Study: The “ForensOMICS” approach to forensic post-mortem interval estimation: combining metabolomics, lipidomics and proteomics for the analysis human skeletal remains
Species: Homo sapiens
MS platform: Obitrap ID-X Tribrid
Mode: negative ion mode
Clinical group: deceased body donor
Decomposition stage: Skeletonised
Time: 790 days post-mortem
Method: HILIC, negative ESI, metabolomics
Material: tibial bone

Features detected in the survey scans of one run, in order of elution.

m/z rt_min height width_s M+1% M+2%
540.329 2.41 2.8e4 6 - -
644.849 2.41 2.4e4 34 - -
398.326 2.41 2.3e4 5 - -
815.402 2.42 3.7e4 6 59 -
724.809 2.42 3.0e4 12 - -
447.090 2.42 2.4e4 6 - -
547.360 2.43 6.2e4 5 29 -
640.839 2.43 3.1e4 19 - -
506.332 2.43 3.0e4 7 40 -
657.423 2.43 2.8e4 10 - -
483.039 2.43 2.6e4 6 - -
733.134 2.43 1.1e5 7 65 -
508.874 2.43 3.7e4 12 - -
727.387 2.43 3.0e4 29 - -
452.276 2.43 2.3e4 7 - -
724.870 2.43 2.3e4 29 - -
453.357 2.44 8.4e4 6 30 -
379.320 2.44 5.3e4 6 - -
566.344 2.44 3.3e4 6 - -
491.248 2.44 3.0e4 37 - -
615.347 2.44 3.0e4 6 - -
383.315 2.44 2.7e4 6 - -
383.145 2.44 2.5e4 36 - -
443.347 2.45 3.0e4 5 - -
803.422 2.46 4.6e4 7 57 -
643.440 2.46 3.7e4 5 - -
576.428 2.46 3.5e4 7 49 -
576.861 2.46 3.1e4 22 - -
635.507 2.46 2.2e4 5 - -
478.292 2.46 2.2e4 5 - -
683.421 2.48 6.2e4 12 - -
706.436 2.48 5.1e4 5 49 -
757.433 2.48 3.0e4 6 - -
731.439 2.49 5.3e4 16 - -
439.304 2.49 4.3e4 6 32 -
505.209 2.49 3.8e4 5 - -
646.854 2.49 2.6e4 36 - -
687.431 2.49 2.5e4 11 - -
699.387 2.49 2.2e4 5 - -
891.522 2.49 2.1e4 5 - -
709.451 2.50 6.4e4 5 42 -
701.162 2.50 6.2e4 6 - -
589.445 2.50 5.7e4 7 36 -
422.326 2.50 4.1e4 6 - -
637.502 2.50 3.9e4 9 - -
390.284 2.50 2.8e4 5 - -
584.823 2.50 2.5e4 9 - -
624.866 2.50 2.3e4 12 - -
652.811 2.50 2.2e4 8 - -
448.848 2.51 3.0e4 35 - -
485.346 2.51 2.4e4 8 - -
420.905 2.51 2.2e4 27 - -
727.422 2.52 5.3e4 6 - -
495.066 2.52 3.6e4 9 - -
773.412 2.53 1.1e5 6 54 -
353.141 2.53 7.8e4 6 28 -
772.374 2.53 7.3e4 19 - -
494.068 2.53 6.4e4 9 - -
536.197 2.53 4.3e4 17 - -
409.255 2.53 4.2e4 6 - -
608.459 2.53 4.0e4 8 - -
702.163 2.53 3.9e4 7 61 -
585.490 2.53 3.7e4 4 35 -
698.445 2.53 3.6e4 7 34 -
661.502 2.53 3.2e4 11 - -
613.429 2.53 3.2e4 5 - -
409.291 2.53 2.7e4 6 - -
655.362 2.53 2.7e4 20 - -
643.375 2.53 2.6e4 4 - -
477.243 2.53 2.6e4 6 - -
683.311 2.53 2.1e4 12 - -
553.034 2.54 7.4e4 5 38 29
524.334 2.54 4.3e4 5 - -
504.864 2.54 3.5e4 32 - -
638.506 2.54 2.8e4 6 - -
676.425 2.55 1.1e5 6 29 -
730.437 2.55 1.0e5 14 - -
641.374 2.55 7.2e4 15 - -
726.384 2.55 4.4e4 30 - -
512.176 2.55 3.7e4 11 - -
467.372 2.55 3.5e4 6 - -
848.997 2.55 2.6e4 5 - -
572.342 2.55 2.5e4 5 - -
622.416 2.55 2.4e4 6 - -
387.285 2.55 2.2e4 5 - -
611.506 2.56 5.6e4 3 51 -
805.620 2.56 4.1e4 14 - -
525.364 2.56 4.0e4 5 - -
661.399 2.56 3.2e4 4 - -
377.300 2.56 3.1e4 31 - -
464.282 2.56 3.1e4 3 - -
725.592 2.56 3.0e4 6 - -
452.311 2.56 2.8e4 9 - -
726.593 2.56 2.8e4 2 - -
365.130 2.56 2.7e4 4 - -
1115.034 2.56 2.7e4 4 - -
761.147 2.57 5.1e4 5 67 68
618.351 2.57 3.6e4 16 - -
549.417 2.57 3.3e4 5 - -
639.518 2.57 2.7e4 9 - -
542.352 2.58 4.6e4 6 - -
499.361 2.58 3.0e4 7 37 -
627.144 2.58 2.9e4 9 - -
551.373 2.59 5.2e4 7 - -
515.335 2.59 4.4e4 5 - -
585.134 2.59 2.7e4 5 - -
639.341 2.59 2.4e4 6 - -
588.353 2.59 2.2e4 6 - -
381.336 2.60 8.4e4 6 26 -
389.264 2.60 3.5e4 6 - -
355.284 2.60 2.8e4 6 - -
414.357 2.60 2.6e4 5 - -
648.392 2.61 7.2e4 5 - -
511.308 2.61 6.4e4 8 - -
521.081 2.61 5.2e4 8 43 -
362.245 2.61 4.7e4 5 29 31
647.426 2.61 3.7e4 12 43 -
598.128 2.61 3.0e4 6 - -
437.232 2.61 2.9e4 8 - -
556.878 2.61 2.5e4 31 - -
488.891 2.61 2.4e4 31 - -
419.351 2.62 1.0e5 5 29 -
571.109 2.62 9.6e4 5 58 54
530.368 2.62 7.4e4 40 - -
353.182 2.62 7.2e4 6 26 -
433.330 2.62 5.7e4 8 - -
491.339 2.62 4.8e4 8 25 -
605.335 2.62 4.5e4 11 - -
909.700 2.62 2.6e4 5 69 -
795.615 2.63 5.2e4 5 59 -
362.290 2.63 3.9e4 4 - -
684.338 2.63 3.4e4 29 57 -
379.320 2.63 2.4e4 4 - -
531.328 2.64 8.2e4 5 33 -
730.327 2.64 6.1e4 18 55 28
436.281 2.64 5.0e4 5 - -
663.518 2.64 4.7e4 12 - -
386.289 2.64 4.6e4 5 - -
773.376 2.64 4.3e4 34 57 -
560.347 2.64 3.8e4 38 - -
708.470 2.64 3.6e4 5 48 -
721.126 2.64 3.3e4 6 - -
762.478 2.64 3.3e4 6 51 -
625.151 2.64 2.9e4 18 - -
526.349 2.64 2.8e4 6 - -
502.279 2.64 2.8e4 6 - -
485.067 2.64 2.6e4 5 - -
485.289 2.65 9.6e4 5 31 -
609.471 2.65 8.5e4 8 42 -
723.124 2.65 2.8e4 8 - -
713.402 2.65 2.5e4 6 - -
978.690 2.65 2.3e4 5 - -
664.521 2.66 3.4e4 9 - -
376.260 2.66 2.4e4 5 - -
551.146 2.67 2.6e4 6 - -
977.686 2.67 2.3e4 5 - -
380.861 2.68 2.6e4 9 - -
635.359 2.68 2.1e4 5 - -
395.276 2.68 2.1e4 5 - -
799.141 2.69 2.1e4 6 - -
878.949 2.70 3.3e4 9 - -
832.944 2.70 3.2e4 5 - -
749.145 2.70 3.2e4 6 61 -
1067.012 2.70 3.1e4 8 - -
436.876 2.70 2.6e4 15 - -
731.155 2.71 9.0e4 5 65 48
807.152 2.71 8.6e4 8 61 55
412.121 2.71 4.8e4 17 - -
595.492 2.71 4.5e4 14 - -
748.144 2.71 3.7e4 8 - -
485.333 2.71 3.6e4 9 - -
921.129 2.71 3.1e4 5 88 56
531.370 2.71 3.0e4 42 - -
824.143 2.71 2.5e4 8 - -
512.876 2.72 2.2e4 7 - -
477.303 2.73 3.3e4 7 - -
419.275 2.74 2.8e4 5 - -
718.853 2.74 2.7e4 11 - -
516.836 2.74 2.5e4 15 - -
640.839 2.74 2.3e4 14 - -
650.866 2.75 4.8e4 35 - -
596.495 2.75 2.7e4 8 - -
697.408 2.76 2.7e4 4 - -
401.923 2.76 2.5e4 5 - -
810.152 2.76 2.3e4 8 - -
667.372 2.77 3.5e4 3 - -
368.888 2.77 3.2e4 7 - -
584.823 2.77 2.8e4 4 - -
402.325 2.77 2.4e4 3 - -
416.282 2.78 9.9e4 7 - -
521.081 2.78 8.0e4 6 45 35
403.322 2.78 6.5e4 5 36 -
402.284 2.78 6.2e4 7 - -
988.985 2.78 6.1e4 4 - -
468.342 2.78 4.2e4 8 - -
487.305 2.78 3.3e4 5 - -
371.064 2.78 2.7e4 15 - -
460.310 2.78 2.5e4 6 - -
521.912 2.78 2.5e4 22 - -
875.527 2.79 7.2e4 5 76 -
